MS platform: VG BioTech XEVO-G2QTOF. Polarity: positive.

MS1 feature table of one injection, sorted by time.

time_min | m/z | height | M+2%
2.45 | 195.031 | 2.3e2 | -
2.45 | 147.929 | 1.9e2 | -
2.45 | 130.004 | 1.5e2 | -
2.45 | 181.086 | 1.4e2 | -
2.45 | 111.984 | 1.3e2 | -
2.48 | 159.028 | 4.4e2 | -
2.48 | 706.261 | 4.3e2 | -
2.48 | 250.129 | 2.5e2 | -
2.48 | 659.148 | 2.0e2 | -
2.48 | 220.053 | 1.8e2 | -
2.48 | 691.190 | 1.3e2 | -
2.48 | 274.103 | 1.3e2 | -
2.48 | 658.158 | 4.6e2 | -
2.48 | 674.151 | 3.9e2 | -
2.48 | 139.003 | 2.6e2 | -
2.48 | 307.092 | 2.2e2 | -
2.48 | 129.055 | 1.3e2 | -
2.49 | 130.966 | 4.2e2 | -
2.49 | 159.026 | 3.8e2 | -
2.49 | 275.013 | 3.2e2 | -
2.49 | 674.163 | 2.7e2 | -
2.49 | 659.172 | 1.8e2 | -
2.49 | 314.158 | 1.8e2 | -
2.49 | 199.985 | 1.7e2 | -
2.50 | 660.240 | 3.7e2 | -
2.50 | 141.959 | 2.7e2 | -
2.50 | 677.260 | 2.6e2 | -
2.50 | 158.116 | 1.9e2 | -
2.50 | 89.506 | 1.7e2 | -
2.50 | 194.116 | 1.6e2 | -
2.51 | 838.286 | 3.4e2 | -
2.51 | 277.601 | 1.7e2 | -
2.51 | 153.091 | 1.6e2 | -
2.51 | 320.168 | 6.9e2 | -
2.51 | 254.086 | 1.7e2 | -
2.51 | 127.037 | 1.6e2 | -
2.51 | 125.063 | 1.6e2 | -
2.51 | 147.041 | 1.3e2 | -
2.52 | 169.974 | 4.0e2 | -
2.52 | 202.950 | 3.9e2 | -
2.52 | 838.326 | 2.3e2 | -
2.52 | 319.079 | 1.9e2 | -
2.52 | 201.078 | 1.6e2 | -
2.52 | 116.071 | 1.4e2 | -
2.52 | 355.139 | 1.3e2 | -
2.52 | 341.164 | 4.0e2 | -
2.52 | 171.099 | 3.0e2 | -
2.52 | 232.153 | 2.0e2 | -
2.52 | 143.038 | 1.9e2 | -
2.52 | 177.051 | 1.7e2 | -
2.53 | 141.955 | 3.2e2 | -
2.53 | 127.074 | 1.6e2 | -
2.54 | 659.161 | 2.1e2 | -
2.54 | 240.160 | 3.2e2 | -
2.54 | 236.146 | 2.4e2 | -
2.54 | 130.050 | 2.1e2 | -
2.54 | 661.239 | 1.9e2 | -
2.54 | 674.137 | 1.6e2 | -
2.55 | 660.155 | 5.3e2 | -
2.55 | 121.064 | 3.2e2 | -
2.55 | 199.988 | 1.6e2 | -
2.55 | 674.178 | 1.5e2 | -
2.56 | 128.950 | 3.5e2 | -
2.56 | 308.112 | 2.1e2 | -
2.56 | 660.225 | 5.0e2 | -
2.56 | 138.091 | 2.0e2 | -
2.56 | 380.106 | 1.4e2 | -
2.56 | 113.962 | 1.4e2 | -
2.57 | 199.057 | 5.2e2 | -
2.57 | 281.094 | 4.4e2 | -
2.57 | 163.041 | 4.1e2 | -
2.57 | 110.018 | 2.7e2 | -
2.57 | 661.264 | 2.6e2 | -
2.57 | 281.100 | 3.1e2 | -
2.57 | 106.073 | 2.8e2 | -
2.57 | 418.249 | 2.5e2 | -
2.57 | 155.070 | 2.4e2 | -
2.57 | 187.093 | 2.1e2 | -
2.57 | 387.210 | 1.7e2 | -
2.58 | 158.002 | 5.5e2 | -
2.58 | 204.031 | 5.0e2 | -
2.58 | 199.062 | 2.8e2 | -
2.58 | 342.153 | 2.5e2 | -
2.58 | 135.101 | 2.3e2 | -
2.58 | 153.053 | 1.3e2 | -
2.59 | 342.213 | 4.9e2 | -
2.59 | 169.083 | 2.0e2 | -
2.59 | 130.964 | 4.9e2 | -
2.59 | 690.260 | 3.5e2 | -
2.59 | 130.007 | 3.0e2 | -
2.59 | 111.020 | 2.9e2 | -
2.59 | 144.100 | 1.3e2 | -
2.60 | 212.129 | 1.5e2 | -
2.60 | 128.954 | 1.5e2 | -
2.60 | 186.958 | 2.3e2 | -
2.60 | 138.055 | 1.9e2 | -
2.62 | 158.116 | 3.2e2 | -
2.62 | 130.052 | 2.2e2 | -
2.62 | 707.195 | 1.7e2 | -
2.62 | 154.993 | 1.6e2 | -
